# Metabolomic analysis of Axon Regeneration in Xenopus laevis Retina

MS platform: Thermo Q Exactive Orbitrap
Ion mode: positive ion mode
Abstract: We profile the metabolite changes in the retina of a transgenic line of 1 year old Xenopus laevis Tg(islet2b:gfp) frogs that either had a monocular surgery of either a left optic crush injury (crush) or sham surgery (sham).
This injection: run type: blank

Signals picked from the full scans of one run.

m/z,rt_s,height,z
131.038,146,1.7e5,-
306.908,147,4.2e5,-
83.081,147,3.3e5,-
96.064,148,1.8e5,-
153.044,148,1.6e5,-
243.892,150,1.6e5,-
109.023,151,5.0e5,-
109.533,151,3.4e5,-
215.980,151,3.3e5,-
95.543,151,2.3e5,-
304.248,151,2.3e5,-
333.299,151,1.9e5,-
279.070,151,1.9e5,-
89.507,152,8.5e5,-
68.496,152,8.5e5,-
133.033,152,5.6e5,-
109.525,152,2.9e5,-
365.157,152,2.8e5,-
335.130,152,2.2e5,-
91.505,152,2.1e5,-
219.057,152,2.1e5,-
129.536,152,2.1e5,-
463.302,152,2.1e5,-
576.410,152,1.7e5,-
245.892,152,1.4e5,-
134.530,154,2.1e5,-
116.530,154,1.9e5,-
153.039,154,1.6e5,-
143.118,155,2.6e5,-
183.136,155,1.9e5,-
139.988,155,1.7e5,-
101.073,156,3.0e5,-
110.522,157,7.6e5,-
116.017,157,2.3e5,-
104.107,157,2.0e5,-
379.201,157,1.8e5,-
109.525,159,2.7e5,-
132.930,159,1.4e5,-
201.044,159,1.3e5,-
256.175,161,2.4e5,-
857.246,161,2.1e5,-
254.986,162,5.2e5,-
323.298,162,1.5e5,-
279.065,164,2.9e5,-
213.110,164,2.6e5,-
231.120,164,2.2e5,-
101.116,164,1.6e5,-
186.028,168,3.4e5,-
179.951,168,2.1e5,-
116.016,168,1.9e5,-
118.050,168,1.8e5,-
83.041,169,4.9e5,-
83.068,169,3.3e5,-
85.068,169,2.8e5,-
91.862,169,2.7e5,-
83.067,169,2.5e5,-
83.081,170,5.4e5,-
217.980,170,3.0e5,-
432.280,170,2.4e5,-
201.044,170,2.1e5,-
310.902,170,2.0e5,-
213.076,171,5.8e5,-
172.963,171,3.6e5,-
239.149,171,2.0e5,-
205.620,171,2.0e5,-
219.976,171,1.7e5,-
122.081,174,1.8e5,-
110.522,175,8.6e5,-
141.006,175,5.3e5,-
282.005,175,4.0e5,-
185.059,175,2.3e5,-
220.563,175,2.2e5,-
275.911,178,8.5e5,-
296.835,178,2.5e5,-
103.543,178,2.1e5,-
184.062,178,2.0e5,-
203.025,178,1.7e5,-
202.041,179,6.8e5,-
213.076,179,6.2e5,-
267.013,179,5.2e5,-
170.046,179,3.9e5,-
173.520,179,3.0e5,-
83.536,179,2.9e5,-
218.054,179,2.2e5,-
116.556,179,2.2e5,-
124.074,179,2.1e5,-
124.041,179,1.9e5,-
147.587,180,4.1e5,-
101.108,180,2.4e5,-
280.031,180,2.1e5,-
88.059,181,2.4e5,-
271.151,183,9.6e5,-
121.975,183,9.1e5,-
264.092,183,7.7e5,-
121.016,183,7.6e5,-
239.947,183,4.7e5,-
329.172,183,4.6e5,-
135.072,183,3.7e5,-
360.362,183,3.5e5,-
212.070,183,3.2e5,-
249.975,183,2.9e5,-
104.107,183,2.5e5,-
147.977,183,2.0e5,-
167.154,184,4.3e5,-
143.118,184,2.1e5,-
133.033,185,6.2e5,-
109.532,188,4.1e5,-
169.026,188,3.1e5,-
184.062,188,2.3e5,-
70.066,188,2.2e5,-
289.926,188,2.2e5,-
320.879,188,2.2e5,-
332.905,188,2.0e5,-
343.911,188,2.0e5,-
193.065,189,7.7e5,-
256.984,189,2.8e5,-
181.984,189,2.2e5,-
112.519,190,2.8e5,-
103.551,192,6.9e5,-
216.639,192,5.3e5,-
186.036,192,4.1e5,-
196.057,192,2.7e5,-
158.043,192,2.4e5,-
337.861,192,2.1e5,-
217.092,193,5.3e5,-
90.507,193,5.3e5,-
77.501,193,4.6e5,-
312.958,193,4.5e5,-
171.043,193,4.1e5,-
85.085,193,3.6e5,-
98.512,193,3.1e5,-
112.967,193,3.0e5,-
116.056,193,2.8e5,-
179.025,193,2.5e5,-
296.835,193,2.5e5,-
86.061,193,2.1e5,-
109.527,194,3.7e5,-
254.942,194,2.3e5,-
134.081,195,6.4e5,-
127.574,195,4.7e5,-
213.573,195,4.5e5,-
95.543,195,4.4e5,-
184.003,195,4.4e5,-
107.049,195,3.6e5,-
170.023,195,3.6e5,-
124.041,195,3.5e5,-
125.038,195,2.8e5,-
298.832,195,2.7e5,-
196.627,195,2.5e5,-
98.516,197,7.7e5,-
91.543,197,4.3e5,-
111.541,197,3.7e5,-
106.551,197,2.8e5,-
121.065,197,2.2e5,-
133.033,198,8.2e5,-
124.074,198,2.8e5,-
115.561,204,9.9e5,-
128.072,204,5.6e5,-
111.558,204,5.3e5,-
196.206,204,2.3e5,-
366.285,204,2.1e5,-
231.915,204,1.9e5,-
308.861,206,8.5e5,-
103.551,206,6.4e5,-
190.144,206,5.1e5,-
132.044,206,5.0e5,-
83.041,206,4.3e5,-
220.563,206,4.0e5,-
173.519,206,3.6e5,-
183.136,206,3.3e5,-
196.056,206,2.6e5,-
167.055,206,2.1e5,-
140.002,206,2.0e5,-
106.551,207,3.5e5,-
205.620,207,2.5e5,-
172.087,208,9.5e5,-
115.016,208,4.2e5,-
124.087,208,4.2e5,-
102.033,209,8.1e5,-
213.076,209,7.0e5,-
254.942,209,3.3e5,-
77.501,209,3.0e5,-
189.980,209,2.4e5,-
298.310,209,2.4e5,-
181.508,209,2.1e5,-
130.074,211,4.5e5,-
127.575,211,4.3e5,-
90.092,211,2.4e5,-
174.500,212,3.9e5,-
153.139,212,2.3e5,-
96.972,212,2.0e5,-
308.905,214,2.9e5,-
229.918,214,2.8e5,-
282.005,216,3.0e5,-
293.046,216,3.0e5,-
181.984,216,2.6e5,-
298.832,216,2.3e5,-
157.594,216,2.2e5,-
116.556,216,2.0e5,-
88.059,217,2.5e5,-
389.177,218,5.5e5,-
119.082,218,3.9e5,-
103.552,218,2.5e5,-
317.049,218,2.3e5,-
121.016,218,2.0e5,-
343.105,218,1.9e5,-
105.041,219,4.6e5,-
212.070,219,2.0e5,-
337.861,219,2.0e5,-
153.039,219,1.9e5,-
155.118,221,3.6e5,-
104.071,221,3.0e5,-
296.835,221,1.8e5,-
243.002,222,8.1e5,-
181.014,222,5.1e5,-
198.010,222,3.2e5,-
121.975,222,3.2e5,-
240.027,222,3.1e5,-
116.015,222,2.8e5,-
112.520,225,7.7e5,-
114.017,225,6.5e5,-
217.980,225,5.5e5,-
82.023,225,2.7e5,-
135.062,226,7.4e5,-
117.066,226,3.4e5,-
119.025,226,2.6e5,-
131.531,226,2.2e5,-
70.066,226,1.8e5,-
318.889,227,1.0e6,-
104.049,227,9.4e5,-
103.551,227,7.2e5,-
155.575,227,6.7e5,-
287.937,227,6.5e5,-
148.568,227,5.5e5,-
139.123,227,5.5e5,-
116.530,227,5.3e5,-
215.986,227,5.1e5,-
136.062,227,4.2e5,-
170.046,227,4.1e5,-
216.981,227,3.9e5,-
375.162,227,3.6e5,-
168.980,227,3.5e5,-
185.023,227,3.5e5,-
309.246,227,3.5e5,-
94.070,227,3.5e5,-
312.958,227,3.3e5,-
320.879,227,3.1e5,-
143.118,227,3.0e5,-
125.038,227,3.0e5,-
212.070,227,2.9e5,-
112.056,227,2.8e5,-
229.550,227,2.4e5,-
118.086,227,2.0e5,-
159.017,227,2.0e5,-
224.088,228,7.3e5,-
130.933,228,6.9e5,-
119.556,228,6.1e5,-
205.993,228,6.0e5,-
204.020,228,5.3e5,-
232.993,228,4.8e5,-
139.040,228,3.9e5,-
301.952,228,3.1e5,-
185.983,228,2.9e5,-
140.002,228,2.7e5,-
120.056,228,2.3e5,-
207.538,228,2.0e5,-
83.041,230,4.8e5,-
173.519,230,3.8e5,-
186.981,231,9.4e5,-
167.154,231,7.1e5,-
219.976,231,4.0e5,-
139.988,231,3.8e5,-
122.081,231,3.0e5,-
112.095,231,2.8e5,-
209.042,231,2.7e5,-
156.055,231,2.5e5,-
236.996,231,2.4e5,-
139.532,232,7.5e5,-
140.579,232,5.3e5,-
280.032,232,2.8e5,-
185.059,232,2.4e5,-
189.980,232,1.8e5,-
217.978,233,9.4e5,-
132.032,233,8.9e5,-
174.957,233,5.8e5,-
228.196,233,3.5e5,-
187.046,233,3.1e5,-
158.117,233,3.0e5,-
200.996,235,1.0e6,-
228.007,235,8.6e5,-
134.530,235,6.7e5,-
201.975,235,5.6e5,-
91.505,235,5.2e5,-
76.040,235,4.8e5,-
112.520,235,4.1e5,-
241.077,235,3.7e5,-
145.550,235,3.4e5,-
124.041,235,2.8e5,-
224.018,236,8.8e5,-
299.955,236,7.4e5,-
109.552,236,6.4e5,-
323.999,236,6.2e5,-
131.035,236,6.1e5,-
91.543,236,5.9e5,-
166.512,236,5.8e5,-
297.966,236,5.5e5,-
189.970,236,5.5e5,-
130.037,236,5.3e5,-
98.512,236,5.2e5,-
224.627,236,5.1e5,-
122.550,236,4.0e5,-
285.895,236,4.0e5,-
281.029,236,3.9e5,-
124.074,236,3.6e5,-
174.185,236,3.5e5,-
181.992,236,3.1e5,-
200.023,236,3.0e5,-
94.549,236,2.7e5,-
268.957,236,2.3e5,-
211.056,237,9.6e5,-
171.099,237,9.1e5,-
123.564,237,8.4e5,-
305.157,237,8.2e5,-
391.193,237,7.0e5,-
241.025,237,7.0e5,-
314.201,237,6.1e5,-
311.981,237,3.5e5,-
193.133,237,3.4e5,-
304.299,237,3.2e5,-
271.151,237,2.8e5,-
111.541,237,2.7e5,-
179.025,237,2.7e5,-
366.285,237,2.3e5,-
87.092,237,2.0e5,-
132.003,238,6.8e5,-
302.078,238,3.3e5,-
279.084,238,3.1e5,-
121.975,238,2.2e5,-
214.014,240,7.6e5,-
301.917,240,5.9e5,-
175.045,240,3.5e5,-
332.905,240,3.2e5,-
74.034,241,6.1e5,-
83.054,241,3.2e5,-
128.054,241,3.1e5,-
139.018,241,2.9e5,-
184.062,241,2.0e5,-
73.531,242,9.0e5,-
114.039,242,8.2e5,-
104.031,242,6.4e5,-
102.533,242,4.8e5,-
248.045,242,4.6e5,-
103.552,242,4.6e5,-
125.986,242,4.5e5,-
137.998,242,4.4e5,-
109.076,242,3.6e5,-
107.049,242,3.1e5,-
327.924,242,2.8e5,-
106.551,242,2.5e5,-
159.024,242,2.3e5,-
96.972,242,2.2e5,-
102.033,244,8.1e5,-
184.045,244,5.4e5,-
150.120,244,3.4e5,-
185.983,244,2.2e5,-
85.068,244,2.2e5,-
280.993,245,5.1e5,-
215.980,245,4.3e5,-
102.068,245,4.1e5,-
112.520,245,4.0e5,-
77.501,245,3.4e5,-
83.068,245,3.1e5,-
112.519,245,3.0e5,-
261.242,245,2.9e5,-
216.072,245,2.9e5,-
119.026,245,2.9e5,-
241.076,245,2.4e5,-
142.123,245,2.2e5,-
227.034,246,8.8e5,-
224.011,246,8.4e5,-
241.049,246,5.9e5,-
256.299,246,5.8e5,-
119.029,246,5.2e5,-
172.956,246,4.7e5,-
129.102,246,4.5e5,-
296.969,246,3.8e5,-
129.536,246,3.4e5,-
238.027,246,2.7e5,-
327.918,246,2.6e5,-
256.025,246,2.6e5,-
317.889,246,2.6e5,-
295.008,246,2.5e5,-
228.550,246,2.2e5,-
109.513,246,2.2e5,-
226.959,246,2.1e5,-
341.940,246,1.9e5,-
131.035,247,6.3e5,-
205.620,249,3.5e5,-
140.002,249,2.8e5,-
310.985,249,2.5e5,-
